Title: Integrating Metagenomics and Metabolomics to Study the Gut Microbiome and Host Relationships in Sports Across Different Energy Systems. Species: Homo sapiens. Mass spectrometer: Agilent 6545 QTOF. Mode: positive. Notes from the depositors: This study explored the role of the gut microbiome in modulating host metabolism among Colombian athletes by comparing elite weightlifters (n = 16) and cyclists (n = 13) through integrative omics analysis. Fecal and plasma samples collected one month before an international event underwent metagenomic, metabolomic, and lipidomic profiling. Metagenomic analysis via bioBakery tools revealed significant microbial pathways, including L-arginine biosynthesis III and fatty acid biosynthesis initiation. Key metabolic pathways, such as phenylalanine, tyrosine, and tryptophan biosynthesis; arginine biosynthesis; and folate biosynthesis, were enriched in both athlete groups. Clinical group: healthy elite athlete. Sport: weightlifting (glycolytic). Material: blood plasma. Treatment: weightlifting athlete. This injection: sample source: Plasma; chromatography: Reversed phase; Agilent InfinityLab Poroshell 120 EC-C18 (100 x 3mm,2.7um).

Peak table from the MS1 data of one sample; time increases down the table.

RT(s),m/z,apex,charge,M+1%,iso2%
1165,105.945,3.2e3,-,-,-
1165,55.943,2.5e3,-,-,-
1165,144.867,2.2e3,-,-,-
1165,73.969,2.0e3,-,-,-
1165,247.864,1.6e3,-,-,-
1166,56.942,5.2e3,-,-,-
1166,115.943,4.4e3,-,-,-
1166,109.943,2.0e3,-,-,-
1166,161.870,5.6e3,-,-,-
1166,177.864,5.4e3,-,-,-
1166,177.885,1.7e3,-,-,-
1167,111.968,2.0e3,-,-,-
1168,82.939,2.1e3,-,-,-
1168,178.921,2.0e3,-,-,-
1168,104.948,1.6e3,-,-,-
1168,364.791,1.4e3,-,-,-
1169,90.966,6.2e3,-,-,-
1169,509.719,4.5e3,1,23,19
1169,208.883,4.0e3,-,-,-
1169,206.917,3.6e3,-,-,-
1169,178.872,3.4e3,-,-,-
1169,97.932,2.2e3,-,-,-
1169,202.872,1.5e3,-,-,-
1169,230.890,1.3e3,-,-,-
1169,236.876,1.2e3,-,-,-
1170,162.877,4.5e3,-,-,-
1170,196.883,2.7e3,-,-,-
1170,86.945,1.4e3,-,-,-
1170,160.882,1.3e3,-,-,-
1171,88.952,8.4e3,-,-,-
1171,81.955,3.0e3,-,-,-
1171,480.766,2.3e3,-,-,-
1171,188.877,2.2e3,-,-,-
1171,70.958,2.0e3,-,-,-
1171,122.964,2.0e3,-,-,-
1171,81.963,1.6e3,-,-,-
1171,233.854,1.4e3,-,-,-
1171,125.927,1.4e3,-,-,-
1172,218.867,8.3e3,-,-,-
1172,172.862,7.9e3,1,10,-
1172,179.880,6.6e3,-,-,-
1172,197.890,2.2e3,-,-,-
1172,195.875,1.5e3,-,-,-
1172,114.965,1.4e3,-,-,-
1173,244.867,2.1e3,-,-,-
1173,90.903,1.7e3,-,-,-
1173,83.940,1.6e3,-,-,-
1174,91.948,2.4e3,-,-,-
1174,53.939,2.3e3,-,-,-
1174,180.887,1.8e3,-,-,-
1175,73.962,3.7e3,-,-,-
1175,170.866,1.6e3,-,-,-
1175,117.957,1.5e3,-,-,-
1176,91.955,4.1e3,-,-,-
1176,143.859,2.3e3,-,-,-
1176,113.975,2.0e3,-,-,-
1176,131.974,1.9e3,-,-,-
1176,207.875,1.2e3,-,-,-
1177,86.937,2.9e3,-,-,-
1177,79.942,2.9e3,-,-,-
1177,101.948,2.1e3,-,-,-
1177,74.945,1.9e3,-,-,-
1177,89.959,1.7e3,-,-,-
1177,141.958,1.2e3,-,-,-
1178,82.945,1.3e3,-,-,-
1180,67.935,2.4e3,-,-,-
1182,81.946,2.9e3,-,-,-
1182,97.008,1.8e3,-,-,-
1184,97.970,1.2e3,-,-,-
1186,170.914,1.7e3,-,-,-
1191,67.998,1.3e3,-,-,-
1194,55.943,1.4e3,-,-,-
1196,76.943,1.4e3,-,-,-
1198,99.975,2.3e3,-,-,-
1199,93.984,2.3e3,-,-,-
1206,79.006,1.2e3,-,-,-
1213,89.950,1.4e3,-,-,-
1215,72.954,7.0e3,-,-,-
1216,353.266,1.4e3,1,37,-
1232,74.953,1.7e3,-,-,-
1237,168.924,1.4e3,-,-,-
1240,101.940,1.5e3,-,-,-
1241,118.097,1.2e3,-,-,-
1243,100.948,1.6e3,-,-,-
1246,88.942,1.2e3,-,-,-
1248,72.961,2.5e3,-,-,-
1249,115.943,1.9e3,-,-,-
1261,105.945,1.6e3,-,-,-
1262,79.006,1.3e3,-,-,-
1266,77.941,2.1e3,-,-,-
1266,100.946,1.2e3,-,-,-
1267,67.998,1.7e3,-,-,-
1272,235.870,1.2e3,-,-,-
1279,195.121,1.3e3,-,-,-
1280,140.951,1.6e3,-,-,-
1287,90.957,1.8e3,-,-,-
1287,96.937,1.3e3,-,-,-
1291,168.925,1.2e3,-,-,-
1295,694.142,1.2e3,-,-,-
1298,115.943,1.4e3,-,-,-
1302,58.998,1.6e3,-,-,-
1310,97.953,2.2e3,-,-,-
